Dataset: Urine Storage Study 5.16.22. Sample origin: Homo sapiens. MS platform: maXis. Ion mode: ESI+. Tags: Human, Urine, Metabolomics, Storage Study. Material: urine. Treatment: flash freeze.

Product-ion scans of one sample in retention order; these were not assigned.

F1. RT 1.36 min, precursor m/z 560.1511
<m_z>118.0636 287.0990 293.1141 295.1010 311.1230 329.1349 330.1346 339.0916 383.0822 384.0885</m_z>
<rel_int>11.6 11.3 13.3 62.9 39.9 89.6 19.6 66.2 100.0 11.1</rel_int>

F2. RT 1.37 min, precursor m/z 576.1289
<m_z>192.0329 210.0439 218.0129 228.0531 236.0226 254.0330 272.0443 345.1089 397.0726 415.0816</m_z>
<rel_int>34.7 36.9 39.1 41.4 50.2 100.0 26.0 25.8 45.8 74.3</rel_int>

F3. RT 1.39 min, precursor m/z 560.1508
<m_z>118.0663 295.1030 311.1236 329.1359 330.1385 331.1371 339.0916 340.0944 383.0814 384.0858</m_z>
<rel_int>13.5 52.0 29.1 63.4 21.0 11.9 46.6 12.1 100.0 14.6</rel_int>

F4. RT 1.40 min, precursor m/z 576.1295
<m_z>210.0435 218.0123 228.0537 236.0229 254.0338 272.0455 327.1025 345.1130 397.0699 415.0820</m_z>
<rel_int>39.5 24.0 32.7 52.4 100.0 30.6 25.5 25.9 41.5 59.4</rel_int>

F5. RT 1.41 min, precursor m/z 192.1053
<m_z>105.0330 115.0723 116.0509 118.0657 120.0785 144.0452 146.0600 147.0605 162.0544 163.0597</m_z>
<rel_int>13.0 5.3 7.4 11.6 7.2 16.4 100.0 5.2 59.1 5.9</rel_int>

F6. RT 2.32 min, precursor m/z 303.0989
<m_z>85.0294 101.0405 130.0640 131.0671 158.0605 170.0623 172.0434 177.0983 197.0748 215.0874</m_z>
<rel_int>6.4 4.4 100.0 11.2 9.7 5.3 42.6 4.8 10.6 13.7</rel_int>

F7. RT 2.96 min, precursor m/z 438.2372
<m_z>171.0769 183.1149 209.0954 211.1321 226.1224 227.1075 228.1092 244.1352 262.1418 438.2376</m_z>
<rel_int>22.0 55.2 21.1 19.3 34.1 25.3 21.9 23.5 24.0 100.0</rel_int>

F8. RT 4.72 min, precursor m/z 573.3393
<m_z>141.0182 147.1164 159.0293 175.1482 257.2262 258.2304 259.2313 283.2422 284.2497 301.2519</m_z>
<rel_int>8.8 3.8 4.2 5.2 100.0 16.8 3.7 23.8 5.5 10.7</rel_int>

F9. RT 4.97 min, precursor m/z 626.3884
<m_z>237.1099 415.3226 433.3301 434.3324 494.2803 541.0056 558.0106 622.0413 623.0319 624.0288</m_z>
<rel_int>3.7 7.9 13.7 5.6 3.4 9.0 3.5 5.0 100.0 27.5</rel_int>

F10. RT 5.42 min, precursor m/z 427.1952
<m_z>121.0283 122.0320 139.0383 159.0304 163.1137 425.2868</m_z>
<rel_int>44.7 5.1 100.0 4.6 5.3 12.7</rel_int>

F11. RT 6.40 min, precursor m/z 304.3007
<m_z>91.0551 92.0572 212.2373 213.2407 304.3015</m_z>
<rel_int>100.0 7.5 99.8 15.8 88.4</rel_int>

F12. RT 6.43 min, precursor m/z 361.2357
<m_z>226.2175 227.2174 249.1105 361.2356</m_z>
<rel_int>20.0 4.4 3.7 100.0</rel_int>

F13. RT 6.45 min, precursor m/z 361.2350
<m_z>226.2170 361.2387</m_z>
<rel_int>13.4 100.0</rel_int>

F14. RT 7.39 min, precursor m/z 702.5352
<m_z>89.0580 133.0864 177.1129 184.0732 185.0772 265.1616 503.3057 702.5432</m_z>
<rel_int>6.6 16.0 5.3 100.0 7.4 3.6 13.8 6.3</rel_int>

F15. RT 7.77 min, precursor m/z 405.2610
<m_z>200.1230 292.1398 293.1339 405.2609</m_z>
<rel_int>4.5 3.4 3.9 100.0</rel_int>

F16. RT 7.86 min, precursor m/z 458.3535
<m_z>457.2466 457.3508 458.3539</m_z>
<rel_int>2.4 100.0 18.2</rel_int>

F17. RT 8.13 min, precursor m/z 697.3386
<m_z>337.0241 393.0882 525.1818 526.1788 581.2419 582.2449 637.3067 638.3094 659.2865 660.2891</m_z>
<rel_int>8.4 14.2 23.4 6.9 100.0 27.3 66.8 26.0 64.9 13.8</rel_int>

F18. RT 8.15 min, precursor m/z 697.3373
<m_z>337.0263 393.0870 525.1802 581.2405 582.2458 637.3042 638.3094 639.3033 659.2862 660.2963</m_z>
<rel_int>8.3 19.7 29.1 100.0 29.5 44.9 25.6 7.2 70.3 16.8</rel_int>

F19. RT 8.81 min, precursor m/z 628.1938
<m_z>223.0643 225.0431 281.0503 285.0081 299.0634 355.0689 356.0703 357.0701 359.0272 371.1027</m_z>
<rel_int>41.3 21.3 11.5 33.0 44.8 100.0 38.5 18.2 18.2 20.2</rel_int>

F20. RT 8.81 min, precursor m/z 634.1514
<m_z>97.0628 223.0654 226.0623 286.0120 301.0587 356.0775 357.0665 373.0962 634.1481</m_z>
<rel_int>6.3 10.6 5.7 5.5 6.3 7.9 15.2 5.9 100.0</rel_int>

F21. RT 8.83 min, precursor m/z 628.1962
<m_z>223.0644 224.0643 225.0429 281.0512 285.0096 299.0595 355.0696 356.0678 357.0683 359.0320</m_z>
<rel_int>52.0 17.9 22.6 17.5 45.5 57.4 100.0 34.4 18.7 26.3</rel_int>

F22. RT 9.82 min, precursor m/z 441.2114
<m_z>123.0394 133.0842 181.0847 183.0583 195.1005 197.0784 223.0938 237.1084 249.1076 315.1813</m_z>
<rel_int>96.5 100.0 66.1 59.7 60.8 70.8 78.4 74.3 53.2 84.8</rel_int>

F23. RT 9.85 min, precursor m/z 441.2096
<m_z>114.0646 121.0662 123.0414 133.0837 147.0816 165.0522 209.0798 233.1910 237.1084 277.2163</m_z>
<rel_int>37.9 100.0 41.8 54.8 35.3 42.5 70.5 61.7 56.3 42.9</rel_int>

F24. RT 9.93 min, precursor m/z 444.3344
<m_z>89.0592 121.0663 166.0938 195.1018 197.0827 209.1172 233.1883 271.1570 315.1829 444.3372</m_z>
<rel_int>23.7 26.5 23.3 14.8 18.2 26.1 28.8 14.3 47.0 100.0</rel_int>

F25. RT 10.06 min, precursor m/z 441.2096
<m_z>121.0620 123.0414 133.0846 223.0903 233.1867 237.1083 267.1187 277.2138 315.1843 439.2323</m_z>
<rel_int>100.0 70.8 70.5 40.2 45.8 37.9 58.7 47.7 46.6 39.0</rel_int>

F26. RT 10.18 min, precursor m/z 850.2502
<m_z>223.0639 299.0629 355.0695 356.0682 357.0684 359.0276 371.1013 372.1064 429.0898 445.1206</m_z>
<rel_int>17.0 40.6 100.0 34.3 17.8 29.4 44.9 15.7 26.9 15.8</rel_int>

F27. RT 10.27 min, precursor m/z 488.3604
<m_z>113.0592 121.1048 123.0782 133.0873 165.0951 197.0789 233.1873 235.1293 277.2075 359.2050</m_z>
<rel_int>65.9 75.7 68.0 69.4 66.6 80.6 69.4 100.0 65.3 92.3</rel_int>

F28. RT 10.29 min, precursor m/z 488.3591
<m_z>89.0596 121.0663 123.0416 123.0800 135.0786 165.0901 209.0801 277.2141 359.2084 488.3631</m_z>
<rel_int>17.6 27.7 29.5 42.6 18.0 31.7 18.9 25.0 20.9 100.0</rel_int>

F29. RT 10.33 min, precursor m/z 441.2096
<m_z>89.0579 121.0654 123.0398 133.0865 165.0902 181.0832 233.1891 255.1228 277.2198 315.1813</m_z>
<rel_int>100.0 83.7 53.3 95.9 64.1 37.4 63.3 44.8 77.1 81.1</rel_int>

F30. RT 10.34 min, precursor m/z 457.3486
<m_z>89.0584 109.0636 123.0409 137.0589 171.1043 211.0966 349.2291 455.2358 457.3493</m_z>
<rel_int>5.0 5.1 15.1 7.4 5.4 6.1 5.1 5.5 100.0</rel_int>

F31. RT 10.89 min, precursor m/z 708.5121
<m_z>439.2041 495.2656 496.2678 551.3281 552.3322 607.3912 608.3950 663.4534 664.4569 708.5087</m_z>
<rel_int>13.3 81.2 22.4 100.0 40.4 88.6 44.7 84.0 32.1 12.8</rel_int>

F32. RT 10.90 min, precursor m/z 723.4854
<m_z>495.2658 496.2681 551.3287 552.3313 607.3913 608.3952 663.4538 664.4572 685.4351 686.4388</m_z>
<rel_int>51.1 16.9 58.1 20.5 53.4 19.9 37.8 15.6 100.0 33.2</rel_int>

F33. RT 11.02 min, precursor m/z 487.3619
<m_z>114.0664 121.0646 123.0788 153.0531 181.0860 209.1167 359.2086 485.3517 487.3610</m_z>
<rel_int>7.6 9.0 5.7 6.0 4.6 4.9 5.2 6.1 100.0</rel_int>

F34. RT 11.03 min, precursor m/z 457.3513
<m_z>123.0809 137.0554 181.0861 457.3497</m_z>
<rel_int>4.3 5.4 6.6 100.0</rel_int>

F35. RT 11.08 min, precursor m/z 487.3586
<m_z>133.0862 277.2168 487.3593</m_z>
<rel_int>3.7 4.5 100.0</rel_int>

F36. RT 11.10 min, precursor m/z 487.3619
<m_z>233.1896 487.3611</m_z>
<rel_int>5.5 100.0</rel_int>

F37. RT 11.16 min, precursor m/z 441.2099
<m_z>123.0396 133.0856 165.0949 193.0830 195.1005 209.0775 277.2200 315.1769</m_z>
<rel_int>72.4 100.0 57.1 34.7 29.5 30.2 38.8 48.5</rel_int>

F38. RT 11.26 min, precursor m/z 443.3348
<m_z>89.0592 121.0652 123.0421 165.0908 233.1887 271.1516 277.2190 299.1590 315.1805 443.3349</m_z>
<rel_int>4.2 11.5 7.3 4.8 4.0 4.0 5.9 3.8 8.3 100.0</rel_int>

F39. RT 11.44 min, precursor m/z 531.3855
<m_z>181.0837 529.2944 531.3882</m_z>
<rel_int>4.9 4.8 100.0</rel_int>

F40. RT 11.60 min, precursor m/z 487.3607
<m_z>121.0648 359.2039 487.3601</m_z>
<rel_int>6.7 4.7 100.0</rel_int>

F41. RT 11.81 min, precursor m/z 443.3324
<m_z>121.0636 133.0834 165.0902 233.1877 277.2138 315.1829 441.3105 443.3323</m_z>
<rel_int>4.2 3.5 10.0 6.2 6.5 4.5 3.2 100.0</rel_int>

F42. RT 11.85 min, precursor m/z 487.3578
<m_z>209.0776 255.1178 487.3588</m_z>
<rel_int>3.5 4.2 100.0</rel_int>

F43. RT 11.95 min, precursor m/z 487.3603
<m_z>165.0946 197.0824 223.0956 237.1098 261.1858 485.3593 487.3626</m_z>
<rel_int>4.8 4.5 6.1 4.8 4.4 4.9 100.0</rel_int>
